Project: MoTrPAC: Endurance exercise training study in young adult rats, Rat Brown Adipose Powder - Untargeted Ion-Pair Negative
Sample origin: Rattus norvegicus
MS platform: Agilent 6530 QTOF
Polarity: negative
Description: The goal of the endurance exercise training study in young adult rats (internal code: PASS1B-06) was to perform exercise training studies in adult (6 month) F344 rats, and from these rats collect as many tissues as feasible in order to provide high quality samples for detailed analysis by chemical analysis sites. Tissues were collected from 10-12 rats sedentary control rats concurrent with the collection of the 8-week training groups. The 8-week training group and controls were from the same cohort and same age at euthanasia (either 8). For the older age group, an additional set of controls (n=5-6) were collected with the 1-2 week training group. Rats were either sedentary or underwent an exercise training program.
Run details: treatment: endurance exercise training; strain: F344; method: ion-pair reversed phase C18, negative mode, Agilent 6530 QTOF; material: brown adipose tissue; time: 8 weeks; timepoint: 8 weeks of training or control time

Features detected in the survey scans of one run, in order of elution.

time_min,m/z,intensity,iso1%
15.04,504.309,6.5e3,37
15.04,830.501,4.0e3,67
15.04,748.302,2.6e3,-
15.04,745.327,2.6e3,-
15.04,533.291,2.6e3,-
15.04,386.238,2.4e3,-
15.05,271.228,1.2e4,21
15.05,558.290,5.7e3,33
15.05,758.423,5.5e3,58
15.05,349.207,4.7e3,-
15.05,564.333,4.1e3,-
15.05,816.486,3.2e3,52
15.05,554.306,3.0e3,-
15.05,356.206,2.7e3,-
15.07,921.231,1.1e4,32
15.07,496.269,1.0e4,25
15.07,447.216,6.7e3,-
15.07,943.512,6.1e3,-
15.07,1006.209,5.7e3,33
15.07,1091.187,4.2e3,29
15.07,1028.486,3.2e3,-
15.07,671.353,2.6e3,-
15.07,1176.161,2.4e3,38
15.09,251.202,1.3e4,21
15.09,433.237,7.5e3,-
15.09,608.343,6.2e3,-
15.09,1116.636,6.1e3,72
15.09,961.485,4.8e3,-
15.09,837.429,4.7e3,-
15.09,947.468,4.0e3,64
15.09,888.504,3.4e3,-
15.09,353.221,3.0e3,-
15.09,723.343,2.7e3,-
15.09,422.184,2.3e3,-
15.10,767.259,1.1e4,30
15.10,808.598,9.4e3,-
15.10,472.304,7.5e3,-
15.10,852.238,6.5e3,30
15.10,681.298,5.7e3,-
15.10,679.308,5.5e3,-
15.10,568.254,5.2e3,-
15.10,496.232,5.1e3,-
15.10,937.215,4.9e3,-
15.10,1050.320,3.9e3,51
15.10,671.267,3.6e3,-
15.10,409.307,3.5e3,-
15.10,421.205,3.2e3,-
15.10,648.334,2.8e3,-
15.12,647.321,1.0e4,-
15.12,564.345,7.5e3,51
15.12,628.362,7.4e3,46
15.12,283.264,4.7e3,-
15.12,63.993,4.2e3,-
15.12,716.309,3.9e3,-
15.12,405.261,3.9e3,-
15.12,567.291,3.8e3,-
15.12,464.279,3.8e3,-
15.12,611.272,3.7e3,-
15.12,571.398,3.0e3,-
15.12,342.266,2.7e3,-
15.14,1052.653,1.1e4,50
15.14,834.532,7.0e3,57
15.14,1076.652,5.8e3,61
15.14,636.350,5.5e3,-
15.14,537.257,5.3e3,-
15.14,569.323,3.5e3,-
15.14,919.511,3.4e3,-
15.14,1161.628,3.0e3,56
15.14,480.309,2.8e3,-
15.14,471.264,2.8e3,-
15.14,622.233,2.8e3,-
15.14,804.398,2.8e3,60
15.14,765.468,2.5e3,-
15.15,897.231,1.0e4,31
15.15,573.423,6.4e3,-
15.15,982.208,6.3e3,35
15.15,367.232,5.9e3,38
15.15,1067.185,5.7e3,30
15.15,1137.631,5.6e3,47
15.15,1152.163,4.5e3,-
15.15,680.362,3.2e3,-
15.15,820.518,2.7e3,-
15.15,1004.486,2.3e3,-
15.17,473.231,8.0e3,30
15.17,607.261,6.7e3,-
15.17,741.810,3.9e3,-
15.17,239.201,3.6e3,-
15.17,593.367,3.1e3,-
15.17,656.366,3.0e3,-
15.17,457.400,2.7e3,-
15.17,558.208,2.5e3,-
15.17,629.247,2.3e3,-
15.17,592.323,2.3e3,-
15.19,594.268,1.1e4,40
15.19,594.133,7.2e3,25
15.19,572.303,7.0e3,38
15.19,571.854,6.5e3,-
15.19,679.247,5.9e3,23
15.19,401.899,5.9e3,-
15.19,679.111,5.6e3,28
15.19,656.832,4.9e3,-
15.19,231.944,4.0e3,-
15.19,764.088,3.9e3,29
15.19,764.222,3.8e3,-
15.19,826.786,3.7e3,-
15.19,911.764,3.4e3,-
15.19,849.065,3.2e3,-
15.19,574.332,3.1e3,-
15.19,849.200,2.9e3,-
15.20,297.244,1.1e4,21
15.20,438.269,7.1e3,32
15.20,486.877,5.4e3,-
15.20,730.312,5.2e3,51
15.20,593.306,3.8e3,-
15.20,419.277,3.7e3,-
15.20,356.281,2.7e3,-
15.22,502.294,1.1e4,31
15.22,716.257,9.8e3,34
15.22,458.350,6.8e3,-
15.22,549.321,5.8e3,36
15.22,886.212,4.8e3,-
15.22,161.094,3.5e3,-
15.22,570.326,3.1e3,-
15.22,316.922,2.8e3,-
15.22,719.274,2.5e3,-
15.22,431.279,2.5e3,-
15.24,648.249,7.5e3,31
15.24,801.235,6.7e3,35
15.24,692.315,6.6e3,-
15.24,838.269,6.3e3,-
15.24,386.196,6.0e3,-
15.24,713.353,5.8e3,-
15.24,461.323,5.7e3,35
15.24,733.227,4.9e3,-
15.24,543.327,4.4e3,-
15.24,923.247,4.4e3,-
15.24,971.190,4.0e3,-
15.24,1056.168,3.4e3,-
15.24,940.624,3.3e3,-
15.24,862.269,3.2e3,-
15.24,818.204,3.2e3,-
15.24,205.083,3.1e3,-
15.24,673.370,2.9e3,53
15.24,777.293,2.7e3,-
15.24,903.182,2.6e3,-
15.24,923.654,2.6e3,-
15.24,398.328,2.6e3,-
15.24,461.365,2.5e3,-
15.24,838.408,2.4e3,51
15.24,352.245,2.3e3,-
15.25,469.285,1.1e4,-
15.25,753.292,8.7e3,30
15.25,687.384,8.2e3,32
15.25,924.372,8.1e3,49
15.25,460.284,5.3e3,33
15.25,684.409,3.3e3,-
15.25,665.342,3.2e3,-
15.25,662.369,2.8e3,-
15.25,375.252,2.6e3,-
15.25,623.326,2.5e3,-
15.25,482.333,2.4e3,-
15.27,1078.669,1.1e4,54
15.27,622.234,9.3e3,23
15.27,973.626,9.1e3,53
15.27,513.312,7.5e3,41
15.27,1019.653,6.5e3,54
15.27,707.211,4.6e3,-
15.27,1163.648,4.6e3,54
15.27,792.190,4.1e3,-
15.27,796.549,3.3e3,-
15.27,1102.668,3.2e3,44
15.27,1022.667,2.7e3,-
15.27,521.307,2.5e3,-
15.27,1041.634,2.4e3,72
15.29,534.282,1.1e4,26
15.29,359.221,8.0e3,-
15.29,362.195,7.8e3,19
15.29,1117.566,6.0e3,-
15.29,905.565,5.7e3,59
15.29,515.276,4.8e3,-
15.29,1075.693,3.3e3,-
15.30,481.317,6.7e3,-
15.30,382.296,5.0e3,-
15.30,601.362,4.7e3,-
15.30,806.502,4.6e3,-
15.30,1131.679,4.3e3,63
15.30,528.475,3.8e3,41
15.30,721.328,3.8e3,-
15.30,385.271,3.7e3,-
15.30,689.415,3.7e3,-
15.30,820.517,3.6e3,51
15.30,645.389,3.6e3,53
15.30,530.304,3.6e3,36
15.30,733.441,2.4e3,-
15.32,540.332,8.6e3,27
15.32,807.509,7.3e3,31
15.32,1134.656,6.6e3,55
15.32,804.537,5.5e3,44
15.32,527.408,2.6e3,-
15.32,792.485,2.3e3,51
15.34,472.233,9.1e3,29
15.34,477.393,6.7e3,-
15.34,353.217,4.2e3,32
15.34,724.303,3.5e3,47
15.34,394.182,3.3e3,-
15.34,391.209,3.0e3,-
15.34,904.570,2.5e3,-
15.34,409.113,2.4e3,-
15.35,351.222,1.3e4,-
15.35,409.237,1.2e4,-
15.35,1045.667,8.5e3,62
15.35,950.387,6.8e3,50
15.35,381.248,5.2e3,39
15.35,484.366,5.1e3,35
15.35,608.357,4.1e3,-
15.35,718.353,2.7e3,-
15.35,1152.626,2.7e3,-
15.37,897.232,1.1e4,-
15.37,572.318,8.3e3,38
15.37,982.210,6.4e3,30
15.37,1094.652,5.2e3,59
15.37,1067.187,3.6e3,39
15.37,487.340,3.2e3,52
15.37,1067.652,2.9e3,66
15.37,401.266,2.7e3,-
15.37,265.218,2.6e3,-
15.39,1058.605,1.2e4,58
15.39,684.300,7.1e3,-
15.39,1004.339,7.0e3,45
15.39,485.283,7.0e3,-
15.39,561.358,3.3e3,-
15.39,966.640,3.0e3,-
15.39,547.324,2.9e3,-
15.39,496.306,2.8e3,-
15.39,681.326,2.4e3,-
15.40,979.577,7.6e3,48
15.40,541.291,6.2e3,44
15.40,1143.582,6.1e3,67
15.40,645.277,4.5e3,-
15.40,1064.557,4.1e3,55
15.40,363.223,3.1e3,-
15.40,1149.535,3.1e3,33
15.42,1084.620,1.3e4,57
15.42,665.340,9.7e3,38
15.42,662.366,9.1e3,40
15.42,1030.353,8.3e3,48
15.42,818.204,7.5e3,35
15.42,1169.597,7.0e3,48
15.42,1163.646,6.8e3,61
15.42,437.291,6.4e3,-
15.42,903.182,4.4e3,31
15.42,1075.693,4.1e3,45
15.42,506.326,4.1e3,32
15.42,613.289,3.3e3,-
15.42,566.349,3.2e3,36
15.42,609.357,2.9e3,-
15.44,729.388,9.3e3,37
15.44,1189.662,6.2e3,62
15.44,498.248,4.0e3,-
15.44,715.371,2.4e3,50
15.45,507.441,9.5e3,32
15.45,923.247,9.4e3,34
15.45,748.550,7.2e3,49
15.45,1008.224,6.8e3,40
15.45,255.228,6.7e3,-
15.45,633.353,5.4e3,30
15.45,435.253,4.9e3,-
15.45,529.427,4.3e3,-
15.45,420.198,3.3e3,-
15.45,630.377,2.9e3,37
15.45,988.160,2.9e3,-
15.45,435.129,2.4e3,-
15.47,821.435,1.2e4,57
15.47,1093.202,5.7e3,30
15.47,571.854,5.2e3,-
15.47,486.877,4.0e3,-
15.47,1178.178,3.5e3,-
15.47,543.450,3.5e3,38
15.47,417.224,2.8e3,-
15.47,425.327,2.5e3,-
15.47,457.401,2.3e3,-
15.49,655.473,1.2e4,38
15.49,822.567,1.0e4,54
15.49,511.304,7.3e3,-
15.49,677.455,7.1e3,50
15.49,603.439,5.7e3,39
15.49,401.899,4.8e3,-
15.49,656.832,3.6e3,-
15.49,315.233,3.5e3,-
15.49,494.214,3.3e3,-
15.49,730.312,2.3e3,-
15.50,413.291,1.2e4,-
15.50,949.543,6.2e3,48
15.52,1094.653,1.3e4,62
15.52,1120.668,9.9e3,57
15.52,766.301,6.1e3,34
15.52,1179.631,4.5e3,68
15.54,763.326,5.8e3,39
15.54,640.348,2.6e3,-
15.54,449.271,2.6e3,-
15.55,483.300,1.3e4,-
15.55,1058.593,5.9e3,54
15.55,743.448,4.9e3,-
15.55,518.288,4.6e3,-
15.55,499.280,2.9e3,-
15.55,1143.572,2.8e3,56
15.55,740.471,2.6e3,-
15.55,526.459,2.5e3,-
15.57,521.261,1.3e4,17
15.57,1024.208,9.9e3,35
15.57,527.326,9.4e3,27
15.57,1109.186,8.5e3,28
15.57,925.541,8.5e3,51
15.57,606.238,6.6e3,28
15.57,1194.163,5.2e3,34
15.57,824.586,4.7e3,64
15.59,538.350,1.0e4,35
15.59,798.565,7.7e3,49
15.59,615.379,6.1e3,36
15.59,485.144,5.6e3,31
15.59,782.570,5.4e3,44
15.59,691.216,5.0e3,36
15.59,703.432,4.0e3,44
15.59,659.405,4.0e3,37
15.59,776.195,3.9e3,-
15.59,504.311,3.3e3,-
15.59,747.457,3.1e3,56
15.59,482.170,3.0e3,-
15.59,796.260,2.7e3,-
15.59,471.263,2.5e3,-
15.60,470.214,8.1e3,24
15.60,467.239,5.9e3,37
15.60,812.254,5.0e3,-
15.60,737.487,4.8e3,44
15.60,625.338,3.8e3,-
15.60,489.278,3.2e3,-
15.60,982.208,2.6e3,43
15.62,466.295,1.0e4,30
15.62,609.352,9.4e3,38
15.62,631.259,8.7e3,-
15.62,716.237,7.6e3,-
15.62,801.215,6.7e3,60
15.62,594.342,5.8e3,-
15.62,886.192,4.6e3,-
15.62,546.284,4.3e3,-
15.62,358.297,3.7e3,-
15.62,606.377,3.6e3,47
15.62,812.583,3.4e3,-
15.62,971.170,3.3e3,-
15.62,708.398,2.9e3,50
15.62,520.312,2.8e3,-
15.62,551.274,2.5e3,-
15.62,1056.147,2.4e3,102
15.64,605.455,1.2e4,46
15.64,475.246,8.2e3,24
15.64,656.315,7.8e3,33
15.64,544.282,6.9e3,-
15.64,596.281,4.8e3,-
15.64,396.147,4.1e3,-
15.64,560.225,3.1e3,-
15.64,699.386,3.0e3,-
15.65,826.270,6.8e3,40
15.65,632.258,6.8e3,-
15.65,911.247,5.2e3,-
15.65,741.291,4.5e3,-
15.65,996.224,3.4e3,42
15.65,653.341,2.4e3,-
15.67,788.582,1.2e4,51
15.67,449.188,9.3e3,26
15.67,547.278,9.2e3,25
15.67,774.565,6.9e3,44
15.67,717.235,6.2e3,28
15.67,531.190,4.3e3,-
15.67,384.236,4.0e3,-
15.67,528.217,3.8e3,-
15.67,887.189,3.3e3,-
15.67,972.166,3.2e3,40
15.67,601.482,3.2e3,-
15.67,800.581,3.1e3,-
15.67,1081.204,2.4e3,57
15.69,666.432,1.1e4,47
15.69,883.676,1.0e4,66
15.69,443.240,1.0e4,35
15.69,461.145,9.4e3,25
15.69,680.297,7.8e3,29
15.69,609.525,5.3e3,41
15.69,765.273,4.2e3,-
15.69,748.436,4.1e3,-
15.69,850.252,3.4e3,-
15.69,402.298,3.3e3,-
15.69,897.230,3.1e3,-
15.69,525.242,3.0e3,-
15.69,745.460,2.6e3,-
15.70,931.509,3.8e3,-
15.70,567.342,3.1e3,-
15.70,953.041,2.5e3,-
15.72,741.809,1.2e4,-
15.72,714.265,1.2e4,35
15.72,486.876,1.1e4,-
15.72,826.786,1.0e4,-
